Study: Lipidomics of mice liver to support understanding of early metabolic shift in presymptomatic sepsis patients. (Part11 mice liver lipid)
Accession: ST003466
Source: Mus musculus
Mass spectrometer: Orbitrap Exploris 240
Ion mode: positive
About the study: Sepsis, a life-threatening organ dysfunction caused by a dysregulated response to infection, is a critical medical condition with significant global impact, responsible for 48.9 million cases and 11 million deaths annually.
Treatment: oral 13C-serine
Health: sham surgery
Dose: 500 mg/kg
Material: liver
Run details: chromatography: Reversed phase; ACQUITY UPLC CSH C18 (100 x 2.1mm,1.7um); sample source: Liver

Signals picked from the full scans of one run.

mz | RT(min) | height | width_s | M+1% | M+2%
325.027 | 0.75 | 1.4e6 | 3 | - | -
279.123 | 0.75 | 1.2e6 | 2 | - | -
277.107 | 0.75 | 9.0e5 | 3 | - | -
502.280 | 0.76 | 1.0e6 | 3 | - | -
227.452 | 0.76 | 8.9e5 | 5 | - | -
297.133 | 0.76 | 6.2e5 | 5 | - | -
724.966 | 0.77 | 1.2e6 | 6 | 90 | -
996.600 | 0.77 | 1.1e6 | 4 | - | -
585.338 | 0.77 | 6.4e5 | 3 | - | -
228.269 | 0.78 | 6.7e5 | 3 | - | -
458.289 | 0.78 | 6.6e5 | 3 | - | -
541.348 | 0.78 | 5.3e5 | 2 | - | -
385.201 | 0.78 | 5.0e5 | 3 | - | -
530.311 | 0.78 | 4.9e5 | 3 | - | -
367.105 | 0.78 | 3.7e5 | 3 | - | -
445.637 | 0.78 | 3.6e5 | 2 | - | -
281.111 | 0.80 | 3.6e5 | 3 | - | -
429.227 | 0.80 | 3.2e5 | 3 | - | -
272.258 | 0.80 | 3.0e5 | 3 | - | -
295.101 | 0.80 | 2.3e5 | 3 | - | -
315.195 | 0.80 | 1.9e5 | 3 | - | -
455.786 | 0.81 | 5.8e5 | 3 | 51 | -
547.247 | 0.81 | 5.3e5 | 3 | - | -
910.563 | 0.81 | 4.4e5 | 4 | 60 | -
214.918 | 0.81 | 3.7e5 | 81 | - | -
681.948 | 0.81 | 1.9e5 | 5 | 94 | -
428.301 | 0.81 | 1.8e5 | 3 | - | -
214.253 | 0.82 | 4.7e5 | 3 | - | -
456.332 | 0.82 | 4.4e5 | 3 | 26 | -
390.219 | 0.82 | 3.8e5 | 3 | - | -
484.363 | 0.82 | 3.1e5 | 3 | - | -
288.290 | 0.82 | 2.0e5 | 6 | - | -
273.185 | 0.83 | 3.9e5 | 7 | 21 | -
221.154 | 0.83 | 3.6e5 | 3 | - | -
283.206 | 0.83 | 3.0e5 | 3 | - | -
472.307 | 0.84 | 5.1e5 | 3 | 29 | -
253.180 | 0.84 | 3.6e5 | 3 | 18 | -
399.217 | 0.84 | 3.0e5 | 3 | 22 | -
285.221 | 0.84 | 2.3e5 | 3 | - | -
288.253 | 0.84 | 1.6e5 | 3 | - | -
319.227 | 0.84 | 1.4e5 | 6 | - | -
305.211 | 0.86 | 2.1e5 | 4 | - | -
755.468 | 0.86 | 1.9e5 | 3 | 49 | -
307.033 | 0.86 | 1.8e5 | 3 | - | -
726.385 | 0.86 | 1.5e5 | 3 | - | -
470.290 | 0.87 | 1.4e6 | 3 | 34 | -
397.201 | 0.87 | 5.4e5 | 3 | - | -
414.228 | 0.87 | 5.2e5 | 3 | 24 | -
304.300 | 0.87 | 3.5e5 | 4 | 27 | -
230.248 | 0.87 | 2.9e5 | 4 | - | -
792.568 | 0.87 | 2.3e5 | 4 | 48 | -
533.285 | 0.87 | 2.3e5 | 4 | 33 | -
263.128 | 0.87 | 1.9e5 | 3 | - | -
442.259 | 0.87 | 1.8e5 | 3 | 32 | -
414.373 | 0.87 | 1.6e5 | 3 | - | -
460.197 | 0.87 | 1.5e5 | 3 | - | -
640.393 | 0.88 | 1.3e6 | 4 | 73 | -
567.364 | 0.88 | 9.4e5 | 3 | 30 | -
337.075 | 0.88 | 6.5e5 | 3 | 18 | -
297.082 | 0.88 | 6.2e5 | 3 | - | -
566.324 | 0.88 | 5.8e5 | 3 | 47 | -
299.062 | 0.88 | 4.2e5 | 3 | - | -
748.541 | 0.88 | 3.9e5 | 4 | 47 | -
225.043 | 0.88 | 3.1e5 | 3 | - | -
427.265 | 0.88 | 3.0e5 | 4 | 72 | -
353.049 | 0.88 | 2.3e5 | 3 | - | -
224.063 | 0.88 | 2.0e5 | 3 | - | -
225.060 | 0.88 | 1.9e5 | 3 | - | -
1279.779 | 0.88 | 1.7e5 | 4 | 91 | 39
339.153 | 0.88 | 1.6e5 | 7 | - | -
281.051 | 0.88 | 1.5e5 | 2 | - | -
824.526 | 0.88 | 1.4e5 | 3 | - | -
210.087 | 0.89 | 1.2e6 | 3 | 10 | -
704.516 | 0.89 | 5.6e5 | 4 | 37 | -
478.236 | 0.89 | 4.5e5 | 3 | - | -
450.204 | 0.89 | 3.8e5 | 3 | - | -
263.121 | 0.89 | 2.6e5 | 5 | - | -
251.128 | 0.89 | 1.7e5 | 3 | - | -
492.251 | 0.89 | 1.6e5 | 3 | - | -
480.232 | 0.89 | 1.5e5 | 2 | - | -
430.259 | 0.89 | 1.5e5 | 3 | - | -
516.332 | 0.89 | 1.4e5 | 3 | - | -
660.489 | 0.90 | 7.0e5 | 4 | 35 | 9
616.463 | 0.91 | 7.7e5 | 4 | 33 | 9
578.040 | 0.91 | 3.2e5 | 8 | 110 | -
428.389 | 0.92 | 2.9e5 | 3 | 26 | -
440.338 | 0.92 | 2.1e5 | 7 | 31 | -
478.348 | 0.92 | 1.4e5 | 5 | 36 | -
572.437 | 0.93 | 8.1e5 | 5 | 32 | 7
350.173 | 0.93 | 3.5e5 | 3 | 19 | 29
866.556 | 0.93 | 2.1e5 | 7 | 101 | -
528.411 | 0.94 | 8.3e5 | 5 | 30 | 6
597.375 | 0.94 | 3.6e5 | 3 | 66 | -
334.178 | 0.94 | 2.9e5 | 3 | - | -
350.892 | 0.94 | 2.2e5 | 14 | - | -
247.169 | 0.96 | 2.1e5 | 3 | - | -
456.334 | 0.96 | 1.9e5 | 4 | 59 | -
850.609 | 0.96 | 1.7e5 | 3 | - | -
484.384 | 0.97 | 8.2e5 | 4 | - | -
380.280 | 0.97 | 3.7e5 | 3 | - | -
806.584 | 0.97 | 3.4e5 | 5 | - | -
360.274 | 0.97 | 3.0e5 | 4 | - | -
408.311 | 0.97 | 2.3e5 | 3 | - | -
352.248 | 0.97 | 1.6e5 | 3 | - | -
432.384 | 0.97 | 1.4e5 | 5 | - | -
440.358 | 0.98 | 8.0e5 | 5 | 23 | -
503.114 | 0.98 | 4.7e5 | 4 | - | -
388.306 | 0.98 | 4.0e5 | 5 | - | -
468.389 | 0.98 | 1.8e5 | 14 | - | -
301.216 | 0.98 | 1.4e5 | 6 | - | -
652.293 | 0.99 | 1.3e6 | 3 | 42 | -
607.299 | 0.99 | 6.7e5 | 4 | - | -
706.290 | 0.99 | 6.1e5 | 3 | - | -
762.558 | 0.99 | 5.0e5 | 4 | 52 | -
638.304 | 0.99 | 3.1e5 | 3 | - | -
457.252 | 0.99 | 3.1e5 | 3 | - | -
550.331 | 0.99 | 3.1e5 | 3 | - | -
399.251 | 0.99 | 2.8e5 | 3 | - | -
782.251 | 0.99 | 2.6e5 | 3 | - | -
420.311 | 0.99 | 2.6e5 | 3 | - | -
565.036 | 0.99 | 2.2e5 | 2 | - | -
291.232 | 0.99 | 1.9e5 | 7 | - | -
303.647 | 0.99 | 1.8e5 | 3 | - | -
658.308 | 0.99 | 1.6e5 | 3 | - | -
760.464 | 0.99 | 1.5e5 | 12 | - | -
379.306 | 0.99 | 1.5e5 | 3 | - | -
850.542 | 1.00 | 1.1e6 | 5 | 56 | -
372.311 | 1.00 | 1.0e6 | 5 | 33 | -
442.295 | 1.00 | 7.0e5 | 3 | - | -
718.531 | 1.00 | 6.6e5 | 4 | 54 | -
468.309 | 1.00 | 5.3e5 | 5 | - | -
396.332 | 1.00 | 5.0e5 | 9 | 39 | -
309.242 | 1.00 | 4.2e5 | 7 | - | -
720.280 | 1.00 | 3.6e5 | 3 | - | -
587.314 | 1.00 | 3.3e5 | 3 | - | -
704.255 | 1.00 | 2.9e5 | 3 | - | -
678.296 | 1.00 | 2.8e5 | 3 | - | -
642.264 | 1.00 | 2.3e5 | 3 | - | -
424.363 | 1.00 | 2.2e5 | 3 | - | -
344.280 | 1.00 | 1.9e5 | 4 | - | -
365.230 | 1.00 | 1.8e5 | 4 | - | -
587.280 | 1.00 | 1.8e5 | 3 | - | -
331.248 | 1.00 | 1.6e5 | 3 | - | -
540.389 | 1.00 | 1.4e5 | 3 | - | -
674.505 | 1.01 | 9.7e5 | 4 | 41 | -
349.235 | 1.01 | 6.2e5 | 4 | - | -
425.775 | 1.01 | 5.0e5 | 3 | - | -
335.279 | 1.01 | 4.7e5 | 4 | - | -
365.209 | 1.01 | 3.4e5 | 4 | - | -
630.479 | 1.02 | 1.4e6 | 4 | 24 | -
521.657 | 1.02 | 5.4e5 | 3 | - | -
351.252 | 1.02 | 3.1e5 | 3 | - | -
781.982 | 1.03 | 1.1e6 | 5 | 94 | -
430.404 | 1.03 | 1.1e6 | 3 | - | -
277.216 | 1.03 | 8.7e5 | 6 | - | -
548.275 | 1.03 | 7.1e5 | 4 | - | -
385.274 | 1.03 | 6.2e5 | 3 | - | -
279.232 | 1.03 | 3.9e5 | 3 | - | -
522.325 | 1.03 | 2.7e5 | 4 | - | -
227.448 | 1.03 | 2.6e5 | 2 | - | -
311.258 | 1.03 | 1.9e5 | 5 | - | -
586.453 | 1.04 | 1.3e6 | 5 | 22 | -
224.128 | 1.04 | 1.1e6 | 142 | - | -
682.291 | 1.04 | 1.0e6 | 5 | - | -
355.284 | 1.04 | 4.8e5 | 10 | - | -
654.296 | 1.04 | 4.5e5 | 4 | - | -
295.227 | 1.04 | 4.3e5 | 5 | - | -
275.200 | 1.05 | 1.2e6 | 4 | - | -
1086.658 | 1.05 | 1.0e6 | 3 | - | -
1061.656 | 1.06 | 1.3e6 | 3 | - | -
1085.658 | 1.06 | 9.4e5 | 3 | - | -
291.647 | 1.06 | 5.8e5 | 4 | - | -
551.315 | 1.06 | 5.8e5 | 3 | - | -
227.450 | 1.06 | 4.8e5 | 3 | - | -
521.992 | 1.06 | 4.7e5 | 7 | - | -
446.399 | 1.06 | 4.5e5 | 7 | - | -
594.265 | 1.06 | 2.4e5 | 5 | - | -
411.094 | 1.07 | 1.5e6 | 3 | 35 | -
604.293 | 1.07 | 1.4e6 | 4 | 33 | -
203.086 | 1.07 | 1.3e6 | 5 | - | -
448.342 | 1.07 | 1.3e6 | 3 | 31 | -
281.051 | 1.07 | 1.0e6 | 3 | - | -
225.043 | 1.07 | 1.0e6 | 3 | - | -
427.068 | 1.07 | 9.8e5 | 4 | 40 | -
300.061 | 1.07 | 8.7e5 | 3 | - | -
224.063 | 1.07 | 8.2e5 | 3 | - | -
1045.625 | 1.07 | 6.9e5 | 3 | - | -
503.335 | 1.07 | 6.7e5 | 3 | - | -
301.058 | 1.07 | 5.4e5 | 3 | - | -
672.280 | 1.07 | 4.0e5 | 4 | - | -
225.060 | 1.07 | 4.0e5 | 4 | - | -
448.185 | 1.07 | 3.9e5 | 3 | - | -
222.113 | 1.07 | 2.6e5 | 39 | - | -
248.059 | 1.07 | 2.3e5 | 4 | - | -
498.400 | 1.09 | 1.0e6 | 4 | 29 | -
658.291 | 1.09 | 9.7e5 | 4 | 31 | -
361.274 | 1.09 | 5.2e5 | 3 | - | -
564.295 | 1.10 | 5.6e5 | 3 | - | -
620.358 | 1.10 | 5.1e5 | 3 | - | -
454.374 | 1.11 | 8.6e5 | 5 | 27 | -
335.279 | 1.11 | 5.4e5 | 3 | - | -
488.301 | 1.11 | 2.1e5 | 9 | 34 | -
776.573 | 1.11 | 1.9e5 | 3 | - | -
242.121 | 1.11 | 1.8e5 | 53 | - | -
352.306 | 1.11 | 1.6e5 | 3 | - | -
395.277 | 1.12 | 6.4e5 | 3 | - | -
303.232 | 1.12 | 5.4e5 | 4 | 28 | -
418.353 | 1.12 | 4.6e5 | 5 | 38 | -
528.309 | 1.12 | 3.6e5 | 3 | - | -
337.274 | 1.12 | 3.4e5 | 3 | 35 | -
516.241 | 1.12 | 1.8e5 | 3 | - | -
343.224 | 1.12 | 1.6e5 | 3 | - | -
410.348 | 1.13 | 6.4e5 | 5 | 28 | -
291.253 | 1.13 | 3.6e5 | 3 | - | -
291.232 | 1.13 | 3.6e5 | 3 | - | -
688.520 | 1.13 | 2.6e5 | 6 | 46 | -
259.206 | 1.13 | 2.3e5 | 3 | - | -
500.275 | 1.13 | 1.8e5 | 3 | - | -
393.321 | 1.13 | 1.8e5 | 3 | - | -
738.964 | 1.14 | 1.4e5 | 3 | 102 | -
482.324 | 1.15 | 5.2e5 | 4 | 26 | -
349.295 | 1.15 | 4.2e5 | 4 | 22 | -
307.227 | 1.15 | 3.2e5 | 6 | 26 | -
644.495 | 1.15 | 2.7e5 | 7 | 41 | -
366.321 | 1.15 | 2.4e5 | 5 | 28 | -
319.184 | 1.15 | 1.8e5 | 3 | - | -
547.315 | 1.15 | 1.7e5 | 3 | - | -
600.468 | 1.17 | 3.5e5 | 6 | 34 | -
390.300 | 1.17 | 1.4e5 | 3 | - | -
285.221 | 1.18 | 5.1e5 | 6 | 21 | -
556.442 | 1.18 | 3.3e5 | 7 | 38 | -
305.269 | 1.18 | 2.3e5 | 4 | 17 | -
428.352 | 1.18 | 1.5e5 | 3 | - | -
596.371 | 1.20 | 2.4e5 | 4 | 45 | -
512.416 | 1.22 | 3.7e5 | 7 | 25 | -
508.340 | 1.22 | 1.7e5 | 4 | - | -
567.364 | 1.22 | 1.5e5 | 5 | 54 | -
282.279 | 1.23 | 1.1e6 | 3 | 22 | 4
300.290 | 1.23 | 6.9e5 | 3 | 21 | -
504.309 | 1.23 | 2.7e5 | 3 | 28 | -
528.309 | 1.24 | 5.4e5 | 3 | 31 | -
341.248 | 1.24 | 3.6e5 | 12 | - | -
458.348 | 1.24 | 2.0e5 | 3 | 24 | -
381.240 | 1.26 | 1.6e5 | 12 | - | -
414.322 | 1.27 | 2.6e5 | 4 | 29 | -
923.571 | 1.27 | 2.0e5 | 7 | 116 | -
284.331 | 1.28 | 5.1e5 | 4 | 19 | -
616.050 | 1.28 | 2.9e5 | 5 | 97 | -
548.387 | 1.28 | 2.6e5 | 4 | 31 | -
492.324 | 1.28 | 1.6e5 | 4 | 32 | -
475.298 | 1.28 | 1.5e5 | 4 | - | -
330.337 | 1.29 | 5.3e5 | 4 | 22 | -
333.241 | 1.31 | 7.8e5 | 3 | 23 | -
370.295 | 1.31 | 5.3e5 | 4 | 27 | -
349.214 | 1.31 | 2.1e5 | 3 | - | -
552.426 | 1.31 | 2.1e5 | 4 | - | -
524.394 | 1.31 | 2.1e5 | 7 | - | -
227.128 | 1.31 | 1.7e5 | 3 | - | -
398.327 | 1.31 | 1.7e5 | 4 | - | -
261.221 | 1.31 | 1.6e5 | 5 | - | -
400.342 | 1.32 | 6.2e5 | 5 | 32 | -
614.484 | 1.32 | 2.5e5 | 11 | 35 | -
644.494 | 1.32 | 2.0e5 | 5 | 35 | -
501.319 | 1.32 | 1.8e5 | 3 | - | -
363.310 | 1.32 | 1.7e5 | 6 | - | -
380.337 | 1.32 | 1.5e5 | 6 | - | -
331.224 | 1.33 | 9.7e5 | 6 | 23 | -
365.209 | 1.33 | 2.3e5 | 5 | - | -
291.232 | 1.33 | 1.7e5 | 5 | - | -
326.269 | 1.33 | 1.5e5 | 5 | - | -
580.292 | 1.34 | 1.0e6 | 4 | 32 | -
534.296 | 1.34 | 8.1e5 | 3 | - | -
442.368 | 1.34 | 6.3e5 | 3 | 24 | -
602.275 | 1.34 | 2.7e5 | 4 | - | -
580.360 | 1.34 | 2.3e5 | 5 | - | -
648.279 | 1.34 | 2.2e5 | 3 | - | -
710.251 | 1.34 | 2.1e5 | 3 | - | -
371.240 | 1.34 | 2.0e5 | 8 | - | -
283.175 | 1.34 | 1.5e5 | 17 | - | -
317.248 | 1.35 | 6.8e5 | 3 | 17 | -
606.296 | 1.35 | 5.7e5 | 3 | - | -
478.330 | 1.35 | 3.6e5 | 5 | - | -
650.265 | 1.35 | 3.6e5 | 3 | - | -
515.313 | 1.35 | 3.0e5 | 3 | - | -
302.305 | 1.35 | 2.9e5 | 4 | - | -
600.469 | 1.35 | 2.8e5 | 4 | 46 | -
570.458 | 1.35 | 2.5e5 | 16 | - | -
658.510 | 1.35 | 2.0e5 | 15 | - | -
476.373 | 1.35 | 1.9e5 | 3 | - | -
616.288 | 1.35 | 1.8e5 | 4 | - | -
404.316 | 1.35 | 1.6e5 | 10 | - | -
632.254 | 1.35 | 1.5e5 | 4 | - | -
278.220 | 1.36 | 4.5e5 | 5 | - | -
335.258 | 1.36 | 3.2e5 | 4 | - | -
347.198 | 1.36 | 2.9e5 | 5 | 28 | -
530.324 | 1.36 | 2.1e5 | 3 | - | -
571.461 | 1.36 | 1.6e5 | 5 | - | -
319.284 | 1.36 | 1.5e5 | 9 | - | -
310.246 | 1.37 | 1.2e6 | 6 | - | -
354.300 | 1.37 | 1.1e6 | 6 | 24 | -
382.332 | 1.37 | 7.9e5 | 7 | 31 | -
368.316 | 1.37 | 3.5e5 | 6 | 28 | -
449.079 | 1.37 | 1.7e5 | 4 | - | -
270.316 | 1.38 | 4.8e5 | 3 | - | -
526.431 | 1.39 | 2.8e5 | 18 | 47 | -
402.358 | 1.39 | 1.8e5 | 5 | - | -
302.224 | 1.40 | 2.7e5 | 3 | - | -
594.377 | 1.40 | 1.8e5 | 7 | - | -
467.125 | 1.41 | 1.1e6 | 3 | 23 | -
548.371 | 1.41 | 1.0e6 | 3 | 25 | -
494.173 | 1.41 | 9.9e5 | 3 | 48 | 34
301.058 | 1.41 | 9.5e5 | 3 | 17 | -
429.089 | 1.41 | 8.2e5 | 4 | 45 | 25
528.392 | 1.41 | 5.9e5 | 4 | - | -
203.086 | 1.41 | 5.2e5 | 4 | - | -
282.051 | 1.41 | 4.6e5 | 3 | - | -
449.115 | 1.41 | 4.3e5 | 3 | - | -
207.033 | 1.41 | 3.8e5 | 3 | - | -
476.275 | 1.41 | 3.6e5 | 5 | - | -
552.196 | 1.41 | 3.1e5 | 4 | 54 | -
538.245 | 1.41 | 2.8e5 | 5 | - | -
620.392 | 1.41 | 2.4e5 | 6 | - | -
226.042 | 1.41 | 2.4e5 | 4 | - | -
341.109 | 1.41 | 2.3e5 | 3 | - | -
436.282 | 1.41 | 2.3e5 | 4 | - | -
227.040 | 1.41 | 2.0e5 | 3 | - | -
462.147 | 1.41 | 2.0e5 | 4 | - | -
551.381 | 1.41 | 1.9e5 | 4 | - | -
388.254 | 1.41 | 1.9e5 | 10 | - | -
227.450 | 1.41 | 1.7e5 | 3 | - | -
489.108 | 1.41 | 1.7e5 | 3 | - | -
343.263 | 1.41 | 1.4e5 | 5 | - | -
256.300 | 1.43 | 9.6e5 | 3 | 22 | -
576.332 | 1.43 | 7.5e5 | 4 | 44 | -
227.022 | 1.43 | 5.4e5 | 3 | - | -
248.059 | 1.43 | 5.2e5 | 3 | - | -
590.348 | 1.43 | 3.5e5 | 3 | - | -
283.048 | 1.43 | 3.5e5 | 3 | - | -
482.405 | 1.43 | 3.2e5 | 15 | - | -
525.365 | 1.43 | 2.9e5 | 4 | - | -
375.097 | 1.43 | 2.7e5 | 3 | - | -
250.038 | 1.43 | 1.6e5 | 3 | - | -
303.232 | 1.44 | 1.4e6 | 4 | 24 | -
273.221 | 1.44 | 4.0e5 | 3 | - | -
468.389 | 1.44 | 3.8e5 | 5 | - | -
357.240 | 1.44 | 3.7e5 | 4 | - | -
399.311 | 1.45 | 4.3e5 | 5 | 22 | -
439.303 | 1.45 | 3.4e5 | 3 | - | -
462.379 | 1.45 | 3.3e5 | 3 | 35 | -
357.300 | 1.45 | 3.0e5 | 3 | - | -
490.410 | 1.45 | 1.5e5 | 3 | - | -
636.424 | 1.46 | 2.0e5 | 5 | - | -
487.352 | 1.47 | 4.4e5 | 4 | 29 | -
424.363 | 1.47 | 2.9e5 | 4 | - | -
438.379 | 1.47 | 2.4e5 | 27 | - | -
502.291 | 1.48 | 2.3e5 | 4 | 33 | -
452.374 | 1.48 | 1.8e5 | 4 | - | -
335.257 | 1.49 | 1.5e5 | 5 | - | -
387.205 | 1.50 | 2.7e5 | 3 | - | -
363.311 | 1.50 | 2.1e5 | 3 | 24 | -
368.353 | 1.50 | 1.4e5 | 4 | - | -
523.098 | 1.51 | 3.7e5 | 3 | 45 | 24
540.124 | 1.51 | 2.3e5 | 3 | 53 | 35
324.290 | 1.51 | 2.3e5 | 3 | - | -
380.337 | 1.51 | 1.4e5 | 5 | 21 | -
301.216 | 1.52 | 1.6e5 | 6 | - | -
285.221 | 1.54 | 6.5e5 | 5 | 26 | -
412.379 | 1.55 | 4.3e5 | 3 | 27 | -
319.284 | 1.55 | 1.7e5 | 3 | - | -
355.070 | 1.56 | 2.8e5 | 3 | - | -
654.332 | 1.57 | 1.0e6 | 4 | 36 | 8
710.395 | 1.57 | 4.7e5 | 4 | 42 | 12
682.364 | 1.57 | 4.3e5 | 3 | 36 | 7
637.305 | 1.57 | 2.9e5 | 4 | 40 | -
510.356 | 1.59 | 1.2e6 | 5 | 32 | 6
311.258 | 1.60 | 4.6e5 | 5 | 24 | -
438.298 | 1.60 | 2.0e5 | 4 | 26 | -
279.232 | 1.60 | 1.8e5 | 5 | 18 | -
241.195 | 1.64 | 2.6e5 | 4 | 16 | -
504.390 | 1.66 | 5.0e5 | 3 | 30 | -
532.421 | 1.66 | 3.4e5 | 3 | 32 | -
441.321 | 1.66 | 2.8e5 | 3 | 22 | -
219.174 | 1.66 | 2.6e5 | 12 | - | -
481.314 | 1.66 | 2.5e5 | 3 | 30 | -
381.300 | 1.66 | 1.8e5 | 3 | - | -
476.358 | 1.66 | 1.7e5 | 4 | 35 | -
352.285 | 1.68 | 3.2e5 | 3 | 23 | -
285.221 | 1.72 | 1.4e5 | 4 | - | -
650.439 | 1.73 | 1.8e5 | 7 | 35 | -
462.313 | 1.74 | 2.5e5 | 4 | 29 | -
464.410 | 1.80 | 7.5e5 | 3 | 31 | 6
363.289 | 1.80 | 1.8e5 | 3 | 28 | -
382.368 | 1.82 | 1.3e6 | 4 | 25 | 4
358.368 | 1.82 | 5.0e5 | 4 | 24 | -
309.242 | 1.82 | 1.8e5 | 5 | 20 | -
300.290 | 1.83 | 8.8e5 | 3 | 19 | -
550.387 | 1.83 | 2.0e5 | 5 | - | -
428.374 | 1.85 | 6.3e5 | 5 | 30 | -
523.098 | 1.87 | 2.7e5 | 4 | 46 | 31
448.415 | 1.89 | 1.5e5 | 3 | - | -
